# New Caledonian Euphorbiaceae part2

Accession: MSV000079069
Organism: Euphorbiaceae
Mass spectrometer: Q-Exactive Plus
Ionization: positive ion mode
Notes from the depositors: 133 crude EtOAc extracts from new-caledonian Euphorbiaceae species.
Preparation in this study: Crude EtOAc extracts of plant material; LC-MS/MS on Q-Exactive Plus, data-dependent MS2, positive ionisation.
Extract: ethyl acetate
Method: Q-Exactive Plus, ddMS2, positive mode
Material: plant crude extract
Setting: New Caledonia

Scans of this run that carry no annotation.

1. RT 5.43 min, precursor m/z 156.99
74.938:319 78.998:59 92.948:103 97.008:105 106.992:306 115.964:999 125.003:334 133.975:175

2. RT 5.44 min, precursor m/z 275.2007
67.055:340 79.055:569 81.070:540 91.055:442 93.070:999 95.086:437 105.070:620 107.086:644 119.086:583 121.101:600 133.101:700 135.117:626 147.117:627 275.201:469

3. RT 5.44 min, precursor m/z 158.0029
55.935:64 74.938:175 76.933:61 78.998:170 92.949:52 97.008:324 102.092:53 106.992:908 115.964:492 117.960:194 125.003:999 128.951:76 133.975:83 135.945:39

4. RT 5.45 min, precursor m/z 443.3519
81.070:464 95.086:999 107.086:720 109.101:778 119.086:494 121.101:736 133.101:472 149.133:481 161.132:514 163.148:503 175.148:474 177.164:696 189.164:496 203.179:528

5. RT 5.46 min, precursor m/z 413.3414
81.070:386 95.086:756 107.086:558 109.101:467 119.086:324 121.101:655 133.101:383 149.132:497 161.132:311 163.148:452 175.148:384 177.164:639 189.164:999 203.179:513

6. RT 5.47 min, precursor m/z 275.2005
64.017:312 81.070:488 91.055:539 93.070:292 95.086:321 105.070:856 107.086:322 119.086:774 133.101:999 145.101:300 147.117:748 159.117:294 161.132:287 275.201:890

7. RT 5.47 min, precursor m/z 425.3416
81.070:484 95.086:999 107.086:859 109.101:752 119.086:527 121.101:835 133.101:581 135.117:530 147.117:487 149.132:633 161.132:490 163.148:474 175.148:539 189.164:525

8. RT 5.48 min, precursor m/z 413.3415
81.070:379 95.086:792 107.086:603 109.101:461 119.086:337 121.101:709 133.101:411 135.117:291 149.132:499 163.148:497 175.148:353 177.164:544 189.164:999 203.179:472

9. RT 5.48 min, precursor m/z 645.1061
135.044:70 431.076:681 432.080:69 549.118:999 550.122:144 565.114:61

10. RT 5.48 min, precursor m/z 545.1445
427.082:245 428.087:124 429.099:207 441.096:144 444.079:134 445.091:332 456.081:165 459.107:999 460.111:160 470.100:221 471.109:396 487.102:632 488.105:127 535.327:104

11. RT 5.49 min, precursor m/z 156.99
74.938:302 78.998:49 92.948:107 97.008:89 106.992:275 115.964:999 125.003:293 133.975:172

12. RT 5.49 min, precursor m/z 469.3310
81.071:175 95.086:213 107.086:247 109.101:247 119.086:209 121.101:332 133.101:268 147.117:190 149.133:261 175.112:214 205.159:300 215.143:188 233.154:999 469.329:219

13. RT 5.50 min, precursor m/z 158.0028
55.935:62 74.938:181 76.934:68 78.998:175 92.948:58 97.008:315 102.092:55 106.992:855 115.964:493 117.960:195 125.003:999 128.951:71 133.975:84 135.970:33

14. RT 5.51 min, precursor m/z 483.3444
81.070:19 95.050:14 95.086:18 107.141:13 119.086:15 250.878:14 483.347:999

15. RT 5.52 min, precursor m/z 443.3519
81.070:636 95.086:999 105.070:379 107.086:698 109.102:995 119.085:432 121.101:779 123.117:483 133.101:454 135.117:480 147.116:439 161.133:388 163.149:460 175.148:376

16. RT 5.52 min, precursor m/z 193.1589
69.070:359 71.050:284 93.070:413 95.050:344 95.086:312 107.086:497 109.065:999 109.102:278 119.086:370 123.117:275 133.101:388 135.117:864 175.148:666 193.159:976

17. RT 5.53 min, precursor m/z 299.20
83.086:102 147.080:125 173.096:537 185.096:147 187.112:452 197.096:148 199.112:366 201.127:221 211.112:584 213.127:999 215.143:135 225.127:255 241.159:107 281.190:270

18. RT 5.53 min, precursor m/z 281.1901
83.086:121 95.086:376 109.101:408 147.080:159 173.096:467 185.096:191 187.112:350 197.096:333 199.112:209 211.112:999 225.127:655 239.143:320 252.151:235 281.190:664

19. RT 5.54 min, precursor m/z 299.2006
83.086:146 147.081:132 173.096:553 174.100:134 185.096:178 187.112:438 199.112:349 201.128:237 211.112:561 212.116:175 213.127:999 214.131:272 225.127:207 281.190:193

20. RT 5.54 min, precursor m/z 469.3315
81.071:88 95.086:100 107.086:95 109.101:181 119.086:85 121.101:133 123.117:89 125.060:113 133.101:110 139.075:238 149.132:202 189.127:118 215.143:240 233.153:999

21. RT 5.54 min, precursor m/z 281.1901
95.086:379 109.101:415 173.096:492 185.096:200 187.112:393 197.096:331 199.112:197 211.112:999 212.116:263 225.127:648 226.131:185 239.143:302 252.150:186 281.190:591

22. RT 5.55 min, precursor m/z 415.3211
85.065:607 95.086:541 109.101:499 119.086:320 121.101:455 135.117:413 147.117:332 175.112:548 177.164:369 181.122:419 191.179:999 193.123:781 397.310:448 415.323:619

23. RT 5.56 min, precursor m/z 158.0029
55.935:65 74.938:181 76.934:72 78.998:176 92.949:61 97.008:303 102.092:61 106.992:880 115.964:512 117.960:212 125.003:999 128.951:76 133.975:95 135.970:35

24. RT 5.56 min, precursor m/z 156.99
74.938:323 78.998:44 92.948:103 97.008:82 106.992:243 115.964:999 125.003:277 133.975:178

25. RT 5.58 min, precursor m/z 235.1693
57.071:340 81.070:19 95.086:15 123.044:15 179.107:443 180.110:25 219.139:16 235.169:999

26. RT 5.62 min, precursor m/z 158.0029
55.935:60 74.938:212 76.933:77 78.998:177 92.948:64 97.008:306 102.092:62 106.992:897 115.964:551 117.960:249 125.003:999 128.951:67 133.975:102 135.970:40

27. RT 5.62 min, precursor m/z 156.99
74.938:316 78.998:45 92.948:107 97.008:88 106.992:252 115.964:999 125.003:261 133.975:174

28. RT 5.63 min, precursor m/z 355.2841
67.055:561 69.070:457 81.070:999 83.086:428 93.070:326 95.086:894 97.101:304 107.086:287 109.101:625 121.101:549 123.117:406 133.101:267 135.117:279 245.226:267

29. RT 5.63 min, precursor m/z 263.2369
67.055:653 69.070:206 81.070:999 83.086:221 93.070:243 95.086:961 107.086:222 109.101:646 119.086:182 121.101:257 123.117:253 133.101:233 245.226:258 263.237:230

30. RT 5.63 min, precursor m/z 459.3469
81.070:395 95.086:999 107.086:561 109.101:993 119.086:419 121.102:588 123.117:453 133.101:384 135.117:540 147.117:372 149.133:345 161.133:489 163.148:462 203.179:368

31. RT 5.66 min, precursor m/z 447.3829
69.071:296 81.070:339 83.086:337 95.086:479 97.102:241 107.086:415 121.101:416 125.096:278 135.117:335 153.127:999 163.148:740 175.148:273 195.174:378 411.362:358

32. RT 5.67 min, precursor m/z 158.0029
55.935:60 74.938:230 76.933:68 78.998:161 92.948:75 97.008:325 102.092:69 106.992:896 115.964:580 117.960:239 125.003:999 128.951:71 133.975:112 135.970:47

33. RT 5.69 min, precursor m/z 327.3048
81.070:811 95.086:999 107.086:299 109.102:609 121.101:382 123.117:551 133.101:265 135.117:309 137.133:463 147.117:277 149.132:264 175.148:569 189.164:696 191.180:265

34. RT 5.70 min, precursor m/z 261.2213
67.055:404 79.055:496 81.070:755 93.070:879 95.086:710 107.086:841 121.101:999 135.117:830 147.117:407 149.133:610 161.133:383 163.148:447 243.211:660 261.221:657

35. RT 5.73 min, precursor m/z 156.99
74.938:321 78.998:40 92.948:105 97.008:79 106.992:209 115.964:999 125.003:239 133.975:177

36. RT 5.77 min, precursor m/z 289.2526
81.070:277 95.086:365 107.086:140 109.102:202 121.101:125 135.117:144 137.132:124 139.112:542 151.148:131 153.127:999 161.132:132 215.179:122 271.242:522 289.252:430

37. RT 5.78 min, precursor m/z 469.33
93.070:139 95.086:176 107.086:215 109.101:226 121.102:248 125.059:162 133.101:138 139.075:240 149.133:299 175.111:432 205.158:192 215.143:337 233.153:999 287.200:135

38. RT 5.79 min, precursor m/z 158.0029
55.935:58 74.938:251 76.933:93 78.997:181 92.948:84 97.008:323 102.092:71 106.992:918 115.964:678 117.960:282 125.003:999 128.951:62 133.975:120 135.970:54

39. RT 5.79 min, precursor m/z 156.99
74.938:322 78.997:35 92.948:102 97.008:69 106.992:179 115.964:999 125.003:207 133.975:171

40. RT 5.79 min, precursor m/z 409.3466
81.070:282 95.086:799 107.086:561 109.101:468 121.101:577 133.101:362 149.132:537 163.148:423 175.148:377 177.164:693 187.148:281 189.164:303 203.179:999 205.158:580

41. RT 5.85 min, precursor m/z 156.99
74.938:320 78.998:37 92.949:101 97.008:61 106.992:172 115.964:999 125.003:204 133.975:181

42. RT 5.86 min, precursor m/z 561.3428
103.882:43 161.058:83 164.853:52 229.120:748 297.183:999 298.186:67 329.211:62 379.222:54 397.235:97 433.472:63

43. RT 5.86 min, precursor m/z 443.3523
81.070:454 95.086:999 107.086:658 109.101:731 119.086:463 121.101:719 123.117:499 135.117:624 137.132:438 161.133:471 177.164:450 231.175:474 425.341:524 443.353:586

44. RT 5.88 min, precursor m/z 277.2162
55.055:171 67.055:261 69.070:199 79.055:432 81.070:435 93.070:999 95.086:371 105.070:177 107.086:590 119.086:169 121.101:391 135.117:357 149.132:272 235.169:608

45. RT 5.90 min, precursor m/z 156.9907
74.938:318 78.998:33 92.949:96 97.008:60 106.992:177 115.964:999 125.003:187 133.975:198

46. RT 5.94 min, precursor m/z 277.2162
55.055:356 67.055:818 69.071:713 79.055:644 81.034:769 81.070:897 93.070:999 95.050:673 95.086:494 105.070:389 107.086:613 133.101:442 151.112:410 277.216:490

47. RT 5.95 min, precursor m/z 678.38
347.095:56 515.319:999 516.323:417 517.327:33 678.375:581

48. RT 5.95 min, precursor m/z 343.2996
81.070:599 93.070:280 95.086:999 107.086:461 109.101:778 121.101:465 123.117:501 133.101:254 135.117:508 137.133:557 147.117:283 149.132:395 161.132:285 325.288:385

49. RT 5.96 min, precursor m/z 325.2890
81.070:378 95.086:616 107.086:402 109.101:516 119.086:288 121.101:387 123.117:479 133.101:345 135.117:395 147.117:334 161.133:417 187.148:512 201.164:363 325.289:999

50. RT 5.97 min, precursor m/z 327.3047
81.070:750 95.086:999 107.086:353 109.101:696 121.101:408 123.117:608 135.117:351 137.132:442 147.117:353 149.132:361 161.132:356 175.148:611 189.164:688 327.304:377

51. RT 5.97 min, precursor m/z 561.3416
107.086:70 135.042:76 161.057:999 175.072:71 193.084:434 219.100:89 229.120:451 243.136:198 245.115:72 259.130:96 261.110:77 261.144:105 329.171:76 341.210:73

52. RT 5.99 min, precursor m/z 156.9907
74.938:312 78.998:31 92.949:107 97.008:55 106.992:156 115.964:999 125.003:163 133.975:170

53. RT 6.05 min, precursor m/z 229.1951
95.086:121 107.086:115 109.101:80 119.086:110 121.101:136 131.086:110 133.101:114 145.101:202 147.117:160 159.117:523 173.132:560 187.148:151 201.164:86 229.195:999

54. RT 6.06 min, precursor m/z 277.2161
67.055:334 69.071:302 79.055:361 81.070:481 93.070:850 95.086:367 107.086:433 109.102:204 121.102:333 135.117:334 137.060:999 147.117:203 149.132:210 277.216:347

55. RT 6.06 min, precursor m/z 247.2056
81.070:166 95.086:395 107.086:338 109.102:222 119.086:326 121.101:312 123.081:709 133.102:206 135.117:200 159.117:506 173.133:523 175.148:623 229.195:999 247.205:475

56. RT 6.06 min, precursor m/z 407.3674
81.070:564 95.086:999 107.086:634 109.102:821 119.086:362 121.102:579 123.117:476 133.101:447 135.117:447 147.117:370 149.133:648 163.148:679 175.148:592 407.367:484

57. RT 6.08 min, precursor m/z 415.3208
81.070:530 95.086:999 107.086:609 109.102:863 119.085:446 121.101:802 123.117:355 133.101:452 135.117:500 147.117:485 149.132:305 161.133:534 191.179:700 203.179:396

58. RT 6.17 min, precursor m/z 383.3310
63.986:416 81.070:665 95.086:999 105.070:414 107.086:587 109.102:675 119.086:617 121.101:578 133.101:431 135.117:556 147.117:500 149.133:570 161.133:731 191.179:537

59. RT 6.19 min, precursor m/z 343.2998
81.070:591 95.086:999 107.086:404 109.102:649 119.086:249 121.102:443 123.117:458 133.101:287 135.117:378 137.133:478 149.133:371 161.132:247 163.148:261 325.289:343

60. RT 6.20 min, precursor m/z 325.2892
81.070:361 95.086:579 107.086:307 109.102:500 119.086:334 121.101:439 123.117:458 133.101:355 135.117:348 147.117:323 161.133:386 187.148:458 201.164:419 325.289:999

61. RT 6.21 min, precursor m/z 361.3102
81.070:419 93.070:270 95.086:999 107.086:477 109.101:788 113.096:296 121.101:539 123.117:432 135.117:535 149.133:298 161.133:268 163.149:317 189.164:319 191.180:372

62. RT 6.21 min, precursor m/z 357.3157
69.071:383 81.070:521 95.086:999 107.086:441 109.102:571 121.102:458 123.117:520 133.101:262 135.117:372 137.133:639 149.132:461 163.148:342 177.164:302 215.179:248

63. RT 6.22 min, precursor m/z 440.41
62.061:361 81.070:207 85.065:167 95.086:287 102.092:341 107.086:189 109.101:270 119.086:149 121.101:172 123.117:211 133.101:130 135.117:158 283.263:853 340.321:999

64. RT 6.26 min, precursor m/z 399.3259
63.993:258 81.070:435 93.070:253 95.086:999 107.086:435 109.101:456 119.086:274 121.101:501 123.117:237 135.117:596 147.117:349 149.132:460 161.132:255 191.179:545

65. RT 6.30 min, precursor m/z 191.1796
64.022:227 69.070:264 81.070:295 83.086:160 93.070:214 95.086:999 105.963:184 107.086:500 109.101:395 121.101:773 135.117:645 149.132:216 163.028:166 191.179:992

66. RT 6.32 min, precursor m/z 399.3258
64.025:474 81.070:548 93.070:366 95.086:999 107.086:594 109.102:659 119.086:356 121.102:575 135.117:616 147.117:427 149.132:477 161.132:383 191.180:380 296.295:407

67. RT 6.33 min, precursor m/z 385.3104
64.071:725 95.086:966 107.086:877 109.101:718 119.086:873 121.101:999 123.117:480 133.101:591 135.117:631 147.117:853 159.116:488 161.132:581 187.148:540 189.164:447

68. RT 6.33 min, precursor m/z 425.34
81.070:523 95.086:999 107.086:574 109.101:774 119.086:381 121.101:610 123.117:408 133.101:368 135.117:545 137.132:361 147.117:448 149.132:424 161.132:420 191.179:387

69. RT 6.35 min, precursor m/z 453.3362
95.086:86 107.086:74 109.101:140 119.086:77 121.101:69 133.101:50 135.117:75 147.117:48 173.133:46 187.148:48 189.164:66 299.201:71 435.326:210 453.336:999

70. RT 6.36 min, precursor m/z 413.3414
69.071:424 81.070:558 95.086:999 107.086:664 109.101:796 119.086:412 121.101:548 123.117:439 133.101:362 135.117:368 147.117:400 149.133:550 161.133:428 163.148:412

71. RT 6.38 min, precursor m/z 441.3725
69.071:322 81.070:270 95.086:599 107.086:360 109.101:999 119.086:245 121.101:351 123.117:242 133.101:262 135.117:399 147.117:242 161.132:239 187.148:230 255.211:393

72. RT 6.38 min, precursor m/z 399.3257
64.027:599 69.071:298 81.070:650 95.086:999 107.086:640 109.101:663 121.101:561 133.102:344 135.117:595 147.117:424 149.133:390 161.133:338 191.179:308 296.294:426

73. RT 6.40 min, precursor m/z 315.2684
81.070:455 95.086:527 107.086:338 109.101:475 119.086:285 121.101:615 147.117:308 159.117:283 161.132:400 173.133:766 175.148:630 187.148:340 191.143:999 297.257:447

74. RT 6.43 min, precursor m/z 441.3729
69.071:281 81.070:462 83.086:301 93.070:295 95.086:937 107.086:430 109.102:999 121.101:756 123.117:567 135.117:373 137.133:304 149.133:263 161.133:262 163.148:246

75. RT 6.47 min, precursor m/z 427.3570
69.070:210 81.070:494 93.070:232 95.086:792 107.086:346 109.101:999 121.101:665 123.117:442 133.101:229 135.117:386 137.133:537 149.133:356 163.148:361 175.148:244

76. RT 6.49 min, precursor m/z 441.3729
69.070:306 81.070:464 93.070:286 95.086:950 107.086:426 109.101:999 121.101:747 123.117:490 133.101:269 135.117:493 147.117:294 149.133:330 161.132:273 163.148:252

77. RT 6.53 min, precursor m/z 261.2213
67.055:470 79.055:523 81.070:723 93.070:999 95.086:658 107.086:832 109.101:389 121.101:883 135.117:815 149.132:571 161.132:314 163.148:459 243.211:577 261.221:638

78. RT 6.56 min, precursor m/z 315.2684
81.070:420 95.086:746 107.086:466 109.101:999 119.086:329 121.101:617 147.117:322 161.132:448 173.132:629 175.148:477 187.148:341 191.143:654 297.257:555 315.267:433

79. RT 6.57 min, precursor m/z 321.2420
57.071:104 71.086:112 81.070:48 85.065:50 85.102:60 95.086:51 121.065:66 123.044:131 137.060:999 177.091:148 189.006:58 249.185:639 250.188:53 303.232:388

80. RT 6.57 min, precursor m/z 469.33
63.989:337 81.070:219 89.060:422 95.086:429 107.085:152 109.102:999 121.102:309 123.117:135 133.086:116 135.117:121 137.133:180 147.117:120 257.226:138 469.332:215

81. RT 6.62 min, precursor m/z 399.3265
81.070:789 85.065:458 93.070:454 95.086:999 107.086:722 109.101:813 119.086:524 121.101:737 133.101:594 135.117:817 147.117:544 149.132:517 161.132:748 311.294:769

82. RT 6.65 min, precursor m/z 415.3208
81.070:484 95.086:999 107.086:452 109.101:776 121.101:668 133.101:476 135.117:761 147.117:538 149.133:655 159.117:511 161.132:410 173.132:644 177.127:571 191.143:942

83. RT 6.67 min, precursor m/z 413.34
81.070:426 95.086:999 107.086:547 109.102:565 119.086:387 121.101:521 135.117:430 147.117:315 149.133:377 161.132:454 163.148:305 189.164:420 203.180:303 231.211:299

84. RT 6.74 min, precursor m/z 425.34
81.070:532 95.086:999 107.086:839 109.101:936 119.086:488 121.101:820 123.117:441 133.101:545 135.117:559 147.117:545 149.133:639 161.132:587 201.164:492 203.179:467

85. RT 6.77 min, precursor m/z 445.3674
81.070:647 95.086:999 107.086:648 109.101:851 119.085:318 121.101:658 123.117:446 133.101:308 135.117:561 147.117:317 149.133:627 161.133:307 163.148:366 177.164:435

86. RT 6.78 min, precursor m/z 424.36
81.070:492 89.060:635 95.086:999 107.086:615 109.102:802 119.086:472 121.101:712 123.117:526 133.101:417 135.117:574 147.117:431 149.133:419 159.117:412 161.133:399

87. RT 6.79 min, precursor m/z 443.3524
69.071:453 81.070:597 95.086:999 107.086:681 109.101:978 119.086:455 121.101:760 123.117:542 133.101:424 135.117:675 149.132:441 151.112:746 161.133:517 175.148:391

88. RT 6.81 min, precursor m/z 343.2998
81.070:372 93.070:319 95.086:907 107.086:412 109.102:999 121.101:446 123.117:272 135.117:530 137.133:355 147.117:263 149.133:318 189.164:261 191.179:315 240.232:248

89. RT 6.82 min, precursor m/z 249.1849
81.070:108 93.070:112 95.086:280 107.086:205 109.102:160 119.086:406 121.101:199 133.102:228 135.117:155 147.117:222 153.091:97 189.164:999 193.122:98 249.185:167

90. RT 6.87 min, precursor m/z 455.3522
119.086:106 133.101:105 135.117:127 175.112:77 189.164:714 207.174:933 208.178:87 215.143:206 229.159:999 230.162:103 231.174:146 233.153:406 247.169:374 437.341:288

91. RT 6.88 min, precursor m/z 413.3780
81.070:392 95.086:779 107.086:461 109.101:718 121.101:479 123.117:403 133.101:247 135.117:336 149.133:226 161.133:243 163.148:277 177.164:999 191.179:265 217.195:258
